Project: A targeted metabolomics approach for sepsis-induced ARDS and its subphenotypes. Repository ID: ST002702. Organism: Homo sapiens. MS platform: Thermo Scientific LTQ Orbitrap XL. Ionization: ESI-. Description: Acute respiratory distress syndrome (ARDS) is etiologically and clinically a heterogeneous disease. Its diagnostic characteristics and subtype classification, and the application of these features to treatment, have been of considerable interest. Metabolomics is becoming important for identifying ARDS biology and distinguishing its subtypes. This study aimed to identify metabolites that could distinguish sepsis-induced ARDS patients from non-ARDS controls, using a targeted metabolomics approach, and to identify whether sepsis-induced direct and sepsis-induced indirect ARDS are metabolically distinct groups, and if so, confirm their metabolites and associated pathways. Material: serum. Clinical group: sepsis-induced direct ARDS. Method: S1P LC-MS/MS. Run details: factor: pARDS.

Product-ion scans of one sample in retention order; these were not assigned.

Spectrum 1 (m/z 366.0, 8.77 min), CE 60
[
mz 77.3 intensity 7
mz 77.3 intensity 8
mz 77.3 intensity 7
mz 92.9 intensity 33
mz 93.6 intensity 10
mz 93.6 intensity 7
mz 94.9 intensity 18
mz 101.6 intensity 8
mz 103.0 intensity 33
mz 105.8 intensity 12
mz 115.5 intensity 8
mz 115.5 intensity 12
mz 115.5 intensity 9
mz 146.2 intensity 13
mz 160.0 intensity 10
mz 161.0 intensity 11
mz 228.9 intensity 8
mz 297.2 intensity 15
mz 307.1 intensity 100
mz 308.1 intensity 8
mz 349.2 intensity 62
mz 366.2 intensity 7
]

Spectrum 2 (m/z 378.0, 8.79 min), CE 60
[
mz 77.3 intensity 3
mz 77.3 intensity 3
mz 77.3 intensity 3
mz 93.6 intensity 4
mz 93.6 intensity 4
mz 101.6 intensity 3
mz 103.0 intensity 6
mz 105.0 intensity 37
mz 105.8 intensity 5
mz 113.0 intensity 10
mz 115.5 intensity 3
mz 115.5 intensity 6
mz 146.2 intensity 6
mz 147.0 intensity 3
mz 172.9 intensity 4
mz 175.0 intensity 100
mz 190.9 intensity 3
mz 240.9 intensity 3
mz 242.9 intensity 3
mz 311.2 intensity 17
mz 374.2 intensity 3
mz 378.2 intensity 3
]

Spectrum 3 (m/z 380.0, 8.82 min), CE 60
[
mz 77.3 intensity 3
mz 77.3 intensity 4
mz 77.3 intensity 3
mz 93.5 intensity 3
mz 93.6 intensity 4
mz 93.6 intensity 3
mz 101.6 intensity 3
mz 101.6 intensity 3
mz 105.8 intensity 4
mz 115.5 intensity 3
mz 115.5 intensity 5
mz 115.5 intensity 3
mz 146.2 intensity 2
mz 146.2 intensity 5
mz 147.0 intensity 3
mz 175.0 intensity 100
mz 176.0 intensity 3
mz 242.9 intensity 4
mz 245.0 intensity 12
mz 311.2 intensity 17
mz 312.2 intensity 3
mz 374.2 intensity 2
]

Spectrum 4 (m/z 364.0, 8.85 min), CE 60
[
mz 77.3 intensity 8
mz 77.3 intensity 8
mz 92.9 intensity 33
mz 93.5 intensity 8
mz 93.6 intensity 10
mz 101.6 intensity 8
mz 103.0 intensity 28
mz 105.8 intensity 8
mz 105.8 intensity 11
mz 115.5 intensity 9
mz 115.5 intensity 13
mz 115.5 intensity 11
mz 146.2 intensity 13
mz 159.0 intensity 96
mz 160.0 intensity 11
mz 161.0 intensity 13
mz 227.0 intensity 14
mz 228.9 intensity 11
mz 297.2 intensity 16
mz 307.1 intensity 100
mz 349.2 intensity 57
mz 364.2 intensity 9
]

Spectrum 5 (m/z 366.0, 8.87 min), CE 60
[
mz 77.3 intensity 8
mz 77.3 intensity 7
mz 77.3 intensity 6
mz 92.9 intensity 37
mz 93.6 intensity 9
mz 94.9 intensity 18
mz 101.6 intensity 9
mz 103.0 intensity 35
mz 105.0 intensity 8
mz 105.8 intensity 10
mz 115.5 intensity 7
mz 115.5 intensity 12
mz 115.5 intensity 8
mz 146.2 intensity 10
mz 160.0 intensity 12
mz 161.0 intensity 14
mz 228.9 intensity 9
mz 297.2 intensity 15
mz 307.1 intensity 100
mz 308.1 intensity 12
mz 349.2 intensity 57
mz 366.2 intensity 7
]

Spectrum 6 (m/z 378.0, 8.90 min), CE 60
[
mz 77.3 intensity 3
mz 77.3 intensity 3
mz 93.5 intensity 3
mz 93.6 intensity 3
mz 101.6 intensity 3
mz 103.0 intensity 5
mz 105.0 intensity 35
mz 105.8 intensity 3
mz 105.8 intensity 4
mz 113.0 intensity 10
mz 115.5 intensity 3
mz 115.5 intensity 5
mz 115.5 intensity 4
mz 146.2 intensity 3
mz 146.2 intensity 5
mz 146.2 intensity 3
mz 147.0 intensity 4
mz 172.9 intensity 4
mz 175.0 intensity 100
mz 242.9 intensity 6
mz 311.2 intensity 14
mz 374.2 intensity 3
]

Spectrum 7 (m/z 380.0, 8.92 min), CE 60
[
mz 101.6 intensity 2
mz 105.8 intensity 3
mz 105.8 intensity 3
mz 115.5 intensity 2
mz 115.5 intensity 3
mz 115.5 intensity 3
mz 115.5 intensity 2
mz 115.5 intensity 2
mz 146.2 intensity 3
mz 147.0 intensity 3
mz 175.0 intensity 100
mz 176.0 intensity 3
mz 242.9 intensity 4
mz 245.0 intensity 12
mz 255.0 intensity 2
mz 311.2 intensity 15
mz 312.2 intensity 2
]

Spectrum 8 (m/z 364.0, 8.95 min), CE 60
[
mz 66.0 intensity 7
mz 77.3 intensity 7
mz 77.3 intensity 7
mz 92.9 intensity 34
mz 93.5 intensity 7
mz 93.6 intensity 7
mz 103.0 intensity 31
mz 105.8 intensity 8
mz 105.8 intensity 8
mz 115.5 intensity 10
mz 115.5 intensity 10
mz 115.5 intensity 7
mz 146.2 intensity 8
mz 146.2 intensity 10
mz 159.0 intensity 100
mz 160.0 intensity 12
mz 161.0 intensity 11
mz 227.0 intensity 16
mz 228.9 intensity 13
mz 297.2 intensity 21
mz 307.1 intensity 98
mz 349.2 intensity 54
]

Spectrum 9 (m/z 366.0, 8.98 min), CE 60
[
mz 77.3 intensity 8
mz 77.3 intensity 7
mz 92.9 intensity 42
mz 93.6 intensity 9
mz 93.6 intensity 8
mz 94.9 intensity 22
mz 103.0 intensity 39
mz 105.0 intensity 9
mz 105.8 intensity 11
mz 115.5 intensity 8
mz 115.5 intensity 11
mz 115.5 intensity 11
mz 115.5 intensity 9
mz 146.2 intensity 12
mz 160.0 intensity 12
mz 161.0 intensity 11
mz 228.9 intensity 12
mz 297.2 intensity 20
mz 307.1 intensity 100
mz 308.1 intensity 10
mz 309.1 intensity 9
mz 349.2 intensity 64
]

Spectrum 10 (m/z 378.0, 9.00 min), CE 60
[
mz 77.3 intensity 3
mz 77.3 intensity 3
mz 93.5 intensity 3
mz 93.6 intensity 3
mz 93.6 intensity 3
mz 101.6 intensity 3
mz 103.0 intensity 6
mz 105.0 intensity 34
mz 105.8 intensity 5
mz 105.8 intensity 3
mz 113.0 intensity 11
mz 115.5 intensity 4
mz 115.5 intensity 5
mz 115.5 intensity 4
mz 146.2 intensity 3
mz 146.2 intensity 5
mz 147.0 intensity 3
mz 172.9 intensity 4
mz 175.0 intensity 100
mz 240.9 intensity 3
mz 242.9 intensity 5
mz 311.2 intensity 16
]

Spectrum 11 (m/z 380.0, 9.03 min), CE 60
[
mz 77.3 intensity 3
mz 77.3 intensity 3
mz 93.5 intensity 2
mz 93.6 intensity 3
mz 93.6 intensity 3
mz 101.6 intensity 2
mz 101.6 intensity 2
mz 105.8 intensity 4
mz 105.8 intensity 3
mz 115.5 intensity 3
mz 115.5 intensity 4
mz 115.5 intensity 3
mz 146.2 intensity 4
mz 146.2 intensity 2
mz 147.0 intensity 3
mz 175.0 intensity 100
mz 176.0 intensity 3
mz 242.9 intensity 5
mz 245.0 intensity 12
mz 311.2 intensity 15
mz 312.2 intensity 3
mz 374.2 intensity 2
]

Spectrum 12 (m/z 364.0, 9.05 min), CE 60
[
mz 77.3 intensity 7
mz 77.3 intensity 8
mz 92.9 intensity 30
mz 93.5 intensity 7
mz 93.6 intensity 8
mz 93.6 intensity 7
mz 101.6 intensity 7
mz 103.0 intensity 27
mz 105.8 intensity 10
mz 115.5 intensity 8
mz 115.5 intensity 12
mz 115.5 intensity 9
mz 146.2 intensity 12
mz 159.0 intensity 100
mz 160.0 intensity 12
mz 161.0 intensity 12
mz 227.0 intensity 14
mz 228.9 intensity 10
mz 297.2 intensity 14
mz 307.1 intensity 88
mz 349.2 intensity 51
mz 364.2 intensity 7
]
